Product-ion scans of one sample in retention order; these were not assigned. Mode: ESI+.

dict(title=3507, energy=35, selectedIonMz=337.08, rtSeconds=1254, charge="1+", mz_array=[96.91, 126.94, 128.84, 144.94, 146.91, 156.85, 174.35, 174.96, 192.79, 255.05, 272.96, 282.85, 290.98, 300.89, 318.52, 319.16], intensity_array=[3, 16, 7, 7, 9, 4, 2, 22, 37, 4, 13, 6, 18, 52, 20, 100])

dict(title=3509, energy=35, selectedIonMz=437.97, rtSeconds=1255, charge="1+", mz_array=[305.01, 315.02, 333.00, 377.01, 393.98, 394.98, 403.06, 420.92], intensity_array=[4, 3, 8, 5, 51, 18, 10, 100])

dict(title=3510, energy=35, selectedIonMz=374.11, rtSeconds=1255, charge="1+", mz_array=[119.97, 128.85, 135.93, 136.92, 157.09, 164.98, 165.94, 181.99, 183.07, 194.95, 242.26, 243.17, 259.14, 270.23, 278.44, 279.20, 285.03, 289.20, 292.14, 294.15, 331.49, 333.19, 339.02, 339.87, 346.60, 356.31, 357.24, 358.32], intensity_array=[4, 7, 6, 7, 4, 8, 8, 65, 100, 4, 7, 17, 4, 5, 23, 7, 4, 4, 3, 10, 4, 7, 4, 6, 9, 11, 58, 5])

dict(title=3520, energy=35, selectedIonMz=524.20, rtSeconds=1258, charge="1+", mz_array=[164.95, 182.03, 343.88, 361.65], intensity_array=[16, 100, 2, 3])

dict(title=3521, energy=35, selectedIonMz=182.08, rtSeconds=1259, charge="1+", mz_array=[135.93, 164.93], intensity_array=[26, 100])

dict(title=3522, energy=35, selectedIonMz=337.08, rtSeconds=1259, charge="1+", mz_array=[96.92, 126.91, 128.98, 144.92, 146.88, 174.92, 192.85, 254.93, 273.02, 282.93, 290.87, 300.90, 318.95], intensity_array=[3, 11, 4, 6, 5, 21, 30, 4, 12, 3, 14, 42, 100])

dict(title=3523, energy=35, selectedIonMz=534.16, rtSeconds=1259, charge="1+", mz_array=[192.92, 300.91, 319.02, 336.96, 498.91, 515.32, 516.59], intensity_array=[3, 5, 9, 100, 3, 2, 3])

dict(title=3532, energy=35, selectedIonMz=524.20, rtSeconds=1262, mz_array=[164.98, 181.96, 344.01], intensity_array=[18, 100, 3])

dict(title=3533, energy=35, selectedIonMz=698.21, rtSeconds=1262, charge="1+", mz_array=[255.11, 273.10, 282.92, 300.89, 318.99, 337.01, 344.19, 517.91, 535.91], intensity_array=[2, 6, 3, 13, 27, 100, 3, 16, 6])

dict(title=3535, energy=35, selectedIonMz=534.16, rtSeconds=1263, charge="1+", mz_array=[192.94, 300.86, 319.01, 336.93, 362.98, 515.22, 516.56], intensity_array=[6, 5, 7, 100, 2, 2, 2])

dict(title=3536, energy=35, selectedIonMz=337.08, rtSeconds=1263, mz_array=[96.98, 126.88, 128.96, 144.88, 146.86, 174.83, 192.91, 254.94, 272.91, 282.96, 290.95, 300.88, 309.14, 318.40, 319.04], intensity_array=[5, 11, 3, 5, 5, 19, 29, 3, 12, 5, 15, 47, 2, 14, 100])

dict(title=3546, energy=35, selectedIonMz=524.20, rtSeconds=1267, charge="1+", mz_array=[165.00, 181.98, 343.96, 361.83], intensity_array=[16, 100, 2, 2])

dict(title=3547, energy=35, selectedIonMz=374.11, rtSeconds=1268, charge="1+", mz_array=[136.01, 165.00, 181.95, 355.49, 356.28], intensity_array=[4, 11, 100, 4, 5])

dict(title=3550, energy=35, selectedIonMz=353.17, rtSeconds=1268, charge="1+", mz_array=[147.96, 159.98, 191.00, 310.11, 322.13, 335.11], intensity_array=[11, 48, 58, 49, 100, 2])

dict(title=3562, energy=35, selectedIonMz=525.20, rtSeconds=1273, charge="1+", mz_array=[164.95, 166.00, 181.97, 183.04, 344.44, 362.97], intensity_array=[16, 9, 100, 66, 2, 3])

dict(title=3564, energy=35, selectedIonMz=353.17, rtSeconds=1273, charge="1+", mz_array=[148.06, 160.03, 191.02, 292.09, 310.13, 322.14], intensity_array=[12, 50, 62, 3, 52, 100])

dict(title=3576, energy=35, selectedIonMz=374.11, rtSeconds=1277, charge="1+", mz_array=[135.97, 164.99, 181.99, 213.22, 227.05, 242.02, 259.07, 278.03, 293.40, 328.26, 338.33, 355.59, 356.26], intensity_array=[7, 14, 100, 2, 3, 3, 2, 9, 4, 3, 2, 6, 14])

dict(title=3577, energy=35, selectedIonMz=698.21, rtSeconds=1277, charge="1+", mz_array=[236.76, 254.96, 282.98, 291.06, 301.04, 319.00, 336.98, 462.81, 481.05, 498.88, 518.10, 536.14], intensity_array=[14, 23, 35, 2, 100, 79, 77, 4, 4, 14, 14, 6])

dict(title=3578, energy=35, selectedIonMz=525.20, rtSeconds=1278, mz_array=[164.93, 166.03, 182.01, 182.95, 362.86], intensity_array=[17, 13, 100, 74, 3])

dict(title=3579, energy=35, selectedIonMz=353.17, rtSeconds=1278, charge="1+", mz_array=[147.97, 160.00, 191.10, 310.12, 322.13], intensity_array=[11, 55, 57, 53, 100])

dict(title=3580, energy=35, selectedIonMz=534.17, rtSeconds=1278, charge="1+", mz_array=[254.97, 283.02, 301.02, 308.05, 319.01, 336.85, 337.53, 363.14, 405.10, 463.18, 480.89, 498.71, 499.39, 515.37, 516.07, 516.67], intensity_array=[6, 3, 34, 3, 100, 60, 3, 6, 2, 3, 4, 65, 3, 2, 7, 23])

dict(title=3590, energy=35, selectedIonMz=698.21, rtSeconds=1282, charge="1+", mz_array=[236.46, 237.06, 254.94, 282.88, 291.09, 301.01, 319.08, 336.89, 344.05, 444.97, 463.02, 480.66, 498.15, 498.89, 518.13, 536.06], intensity_array=[2, 18, 47, 46, 3, 100, 89, 71, 4, 2, 3, 3, 4, 22, 25, 7])

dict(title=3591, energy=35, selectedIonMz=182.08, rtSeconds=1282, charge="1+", mz_array=[135.91, 164.91], intensity_array=[25, 100])

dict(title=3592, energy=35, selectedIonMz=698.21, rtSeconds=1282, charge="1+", mz_array=[236.96, 254.93, 255.97, 273.09, 282.81, 283.93, 300.95, 302.09, 318.95, 320.10, 326.15, 336.94, 338.11, 463.14, 481.17, 498.78, 499.75, 518.06, 519.14, 535.99], intensity_array=[15, 27, 4, 3, 29, 4, 100, 8, 81, 7, 2, 67, 9, 2, 3, 20, 3, 22, 3, 3])

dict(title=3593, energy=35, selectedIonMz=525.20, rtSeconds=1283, mz_array=[164.95, 166.05, 182.00, 183.07, 362.90, 506.64, 507.29], intensity_array=[13, 11, 100, 73, 3, 2, 3])

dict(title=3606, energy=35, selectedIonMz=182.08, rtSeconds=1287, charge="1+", mz_array=[135.98, 164.94], intensity_array=[25, 100])

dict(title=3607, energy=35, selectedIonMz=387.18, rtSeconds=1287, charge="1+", mz_array=[141.94, 146.05, 164.92, 181.96, 188.08, 206.05, 369.11], intensity_array=[5, 6, 3, 13, 59, 100, 13])

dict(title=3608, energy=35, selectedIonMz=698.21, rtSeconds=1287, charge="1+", mz_array=[236.68, 254.96, 282.89, 290.94, 300.90, 302.03, 319.00, 320.09, 336.92, 337.94, 344.17, 480.90, 498.82, 500.09, 517.43, 518.09, 536.01], intensity_array=[20, 30, 40, 3, 100, 9, 95, 4, 73, 3, 3, 6, 20, 3, 4, 23, 7])

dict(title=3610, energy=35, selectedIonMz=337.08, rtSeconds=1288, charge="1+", mz_array=[108.79, 126.96, 128.99, 144.88, 146.97, 174.23, 174.89, 192.85, 206.08, 210.20, 247.12, 255.02, 263.18, 272.28, 273.04, 277.15, 283.04, 290.91, 300.92, 308.27, 309.26, 318.39, 319.17], intensity_array=[3, 12, 2, 5, 5, 3, 12, 18, 7, 3, 3, 8, 4, 5, 7, 5, 16, 16, 47, 4, 5, 37, 100])

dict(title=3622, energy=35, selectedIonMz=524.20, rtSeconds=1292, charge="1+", mz_array=[165.03, 182.06], intensity_array=[15, 100])

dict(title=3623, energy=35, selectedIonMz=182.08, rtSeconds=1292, mz_array=[136.02, 164.91], intensity_array=[25, 100])

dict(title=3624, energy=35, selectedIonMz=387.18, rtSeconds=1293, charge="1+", mz_array=[142.06, 146.00, 164.95, 182.07, 187.98, 206.09, 224.93, 287.22, 369.13], intensity_array=[5, 6, 2, 13, 61, 100, 4, 2, 12])

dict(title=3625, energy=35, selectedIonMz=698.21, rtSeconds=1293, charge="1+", mz_array=[236.93, 238.16, 254.93, 255.99, 273.21, 282.92, 283.95, 300.96, 302.05, 318.97, 320.11, 336.30, 337.02, 337.95, 344.12, 481.04, 498.37, 499.01, 499.97, 518.05, 519.29, 680.38], intensity_array=[10, 3, 23, 3, 2, 32, 3, 100, 10, 80, 9, 4, 53, 7, 3, 3, 3, 12, 2, 22, 7, 2])

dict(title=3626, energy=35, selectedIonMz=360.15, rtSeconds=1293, mz_array=[128.88, 130.04, 147.01, 162.08, 175.13, 184.92, 197.97, 212.92, 220.09, 228.07, 234.12, 246.04, 260.05, 272.27, 276.76, 287.41, 288.48, 289.15, 300.24, 306.89, 313.91, 316.07, 324.30, 324.98, 332.27, 342.11, 342.97, 350.95], intensity_array=[6, 8, 16, 6, 6, 6, 11, 6, 7, 6, 32, 6, 6, 10, 6, 6, 10, 12, 7, 9, 6, 5, 22, 65, 23, 100, 62, 7])

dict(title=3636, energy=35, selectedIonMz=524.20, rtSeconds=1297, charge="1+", mz_array=[164.93, 182.05, 344.10, 361.80], intensity_array=[17, 100, 2, 3])

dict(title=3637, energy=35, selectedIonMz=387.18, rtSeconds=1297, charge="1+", mz_array=[141.91, 146.01, 164.90, 175.03, 182.05, 188.08, 206.06, 225.13, 267.12, 290.99, 327.32, 341.40, 369.15, 377.70], intensity_array=[3, 9, 3, 3, 18, 74, 100, 3, 3, 3, 5, 4, 10, 3])

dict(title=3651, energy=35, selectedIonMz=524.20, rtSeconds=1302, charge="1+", mz_array=[164.89, 181.97, 344.19], intensity_array=[17, 100, 2])

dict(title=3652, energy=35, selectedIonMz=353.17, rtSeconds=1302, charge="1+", mz_array=[148.02, 159.96, 190.97, 310.12, 322.13, 335.19], intensity_array=[11, 50, 62, 60, 100, 3])

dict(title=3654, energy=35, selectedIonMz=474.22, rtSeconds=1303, mz_array=[145.10, 163.02, 168.45, 182.10, 208.83, 221.91, 231.10, 248.02, 260.14, 289.00, 293.97, 310.44, 312.03, 322.97, 324.69, 359.39, 366.72, 375.29, 383.41, 385.75, 387.21, 409.96, 415.40, 429.68, 430.41, 431.41, 455.98, 456.88], intensity_array=[11, 21, 22, 23, 6, 7, 10, 6, 7, 16, 81, 35, 92, 17, 29, 14, 6, 20, 14, 20, 13, 18, 17, 13, 44, 8, 100, 53])

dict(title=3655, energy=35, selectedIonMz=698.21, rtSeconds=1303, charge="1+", mz_array=[237.01, 254.91, 273.02, 282.93, 290.99, 300.96, 318.58, 319.20, 336.37, 336.99, 409.00, 480.72, 485.31, 498.86, 510.99, 516.56, 518.05, 535.96, 589.94], intensity_array=[11, 19, 4, 27, 8, 100, 15, 34, 10, 86, 3, 9, 2, 18, 3, 6, 41, 7, 2])

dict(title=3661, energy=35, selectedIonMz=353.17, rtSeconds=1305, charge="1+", mz_array=[148.00, 160.00, 191.10, 310.12, 322.14], intensity_array=[12, 54, 58, 55, 100])

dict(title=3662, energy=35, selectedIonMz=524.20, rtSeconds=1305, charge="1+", mz_array=[164.92, 166.00, 181.97, 182.98, 344.95, 362.47], intensity_array=[17, 6, 100, 68, 7, 3])

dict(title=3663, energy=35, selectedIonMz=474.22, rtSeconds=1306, mz_array=[144.67, 156.99, 165.11, 182.19, 184.17, 211.45, 228.31, 231.13, 289.06, 294.01, 311.38, 312.01, 314.23, 321.43, 324.80, 327.06, 337.29, 344.24, 345.00, 361.48, 364.42, 373.41, 394.31, 398.45, 428.34, 455.39, 456.21, 457.41], intensity_array=[27, 20, 16, 31, 31, 23, 17, 21, 30, 100, 35, 60, 16, 13, 21, 11, 14, 15, 34, 11, 20, 18, 16, 29, 22, 45, 50, 60])

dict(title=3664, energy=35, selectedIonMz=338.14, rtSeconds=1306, mz_array=[129.91, 132.00, 162.85, 201.98, 207.08, 208.34, 208.95, 248.13, 283.94, 291.80, 293.94, 302.24, 310.23, 320.16, 320.84], intensity_array=[100, 6, 3, 3, 4, 2, 7, 2, 2, 49, 2, 3, 4, 13, 3])

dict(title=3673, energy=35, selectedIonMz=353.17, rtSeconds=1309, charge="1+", mz_array=[148.08, 159.97, 191.00, 310.18, 322.21], intensity_array=[13, 54, 56, 50, 100])

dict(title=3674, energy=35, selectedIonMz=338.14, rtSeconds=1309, mz_array=[129.88, 132.03, 162.92, 207.09, 208.31, 209.00, 291.26, 291.90, 293.29, 302.17, 310.24, 319.34, 320.22], intensity_array=[100, 4, 2, 2, 3, 6, 5, 51, 2, 2, 2, 2, 10])

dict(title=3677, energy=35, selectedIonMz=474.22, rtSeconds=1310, mz_array=[144.95, 162.97, 181.81, 244.33, 257.16, 276.26, 288.83, 294.11, 309.48, 310.99, 311.81, 324.27, 325.11, 340.34, 345.18, 353.38, 370.27, 372.46, 375.99, 383.56, 413.37, 420.33, 428.22, 429.16, 439.49, 456.32, 457.39, 465.67], intensity_array=[17, 36, 14, 32, 32, 15, 33, 81, 9, 21, 100, 56, 18, 27, 66, 16, 18, 8, 35, 15, 14, 8, 34, 10, 15, 96, 38, 54])

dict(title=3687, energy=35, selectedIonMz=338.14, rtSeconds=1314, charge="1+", mz_array=[129.88, 131.86, 162.80, 207.05, 209.05, 291.91, 319.28, 320.17], intensity_array=[100, 2, 3, 3, 6, 53, 4, 11])

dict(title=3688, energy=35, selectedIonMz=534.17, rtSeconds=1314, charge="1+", mz_array=[255.07, 282.91, 300.95, 319.18, 336.94, 362.38, 480.82, 498.00, 498.88, 516.46], intensity_array=[3, 7, 16, 8, 100, 3, 4, 5, 51, 19])

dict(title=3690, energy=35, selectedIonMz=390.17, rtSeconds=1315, mz_array=[129.07, 165.16, 181.97, 197.92, 210.10, 220.14, 228.10, 236.29, 240.16, 241.12, 242.14, 243.13, 255.34, 261.21, 262.07, 266.07, 284.80, 286.03, 288.12, 290.22, 298.19, 300.14, 317.94, 330.18, 344.16, 345.97, 371.59, 372.27], intensity_array=[26, 11, 92, 7, 10, 23, 100, 6, 11, 15, 11, 16, 7, 16, 14, 6, 12, 7, 10, 12, 10, 7, 6, 8, 8, 24, 30, 82])

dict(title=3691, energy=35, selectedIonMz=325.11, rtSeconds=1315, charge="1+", mz_array=[162.96, 212.07, 220.17, 221.10, 268.14, 269.17, 270.92, 289.07, 306.31, 307.13], intensity_array=[3, 3, 6, 2, 100, 19, 3, 8, 2, 4])

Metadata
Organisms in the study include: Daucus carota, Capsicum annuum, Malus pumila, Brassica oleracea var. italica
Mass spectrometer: LTQ-FT (Thermo Fisher Scientific)
Sample: organism: Citrus unshiu; tissue: peeled fruit; isolate: KDRI2022_SE62_KP010
Project: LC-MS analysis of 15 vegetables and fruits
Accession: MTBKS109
